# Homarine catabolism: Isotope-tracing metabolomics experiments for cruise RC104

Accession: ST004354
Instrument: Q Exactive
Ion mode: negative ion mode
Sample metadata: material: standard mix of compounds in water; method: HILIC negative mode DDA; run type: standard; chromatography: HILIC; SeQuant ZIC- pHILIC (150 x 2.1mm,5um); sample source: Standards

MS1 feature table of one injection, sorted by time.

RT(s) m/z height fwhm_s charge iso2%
35 117.0446 1.2e4 17 - -
35 62.9992 1.1e4 11 - -
36 212.0182 4.1e4 12 - -
36 123.0664 1.5e4 38 - -
37 69.0082 3.6e4 25 - -
37 98.0347 2.1e4 30 - -
37 140.0455 2.0e4 19 - -
37 112.0392 1.9e4 14 - -
37 134.0587 1.8e4 53 - -
37 142.0400 1.5e4 31 - -
37 79.0289 1.3e4 24 - -
37 96.0442 1.2e4 13 - -
37 199.0730 1.1e4 14 - -
37 243.0997 1.1e4 26 - -
39 212.1312 4.3e4 34 - -
39 121.0282 1.7e4 15 - -
39 188.0923 1.2e4 50 - -
39 156.9956 1.2e4 8 - -
40 186.0777 6.9e4 21 - -
40 116.0242 3.1e4 17 - -
40 201.0774 2.5e4 16 - -
40 164.0820 2.2e4 26 - -
40 90.9323 2.1e4 17 - -
40 178.0614 1.3e4 12 - -
40 159.0303 1.2e4 18 - -
40 204.0883 1.1e4 25 - -
41 108.0191 4.2e4 18 - -
41 272.0186 3.1e4 31 - -
41 158.0714 2.0e4 35 - -
41 61.0045 1.8e4 17 - -
41 151.0615 1.6e4 22 - -
41 154.0612 1.2e4 8 - -
41 228.0884 1.2e4 16 - -
41 230.1042 1.1e4 12 - -
43 138.9404 2.5e4 16 - -
43 67.0289 2.3e4 19 - -
43 94.0398 1.9e4 11 - -
43 474.2856 1.5e4 50 - -
43 174.0664 1.4e4 19 - -
43 350.8698 1.2e4 34 - -
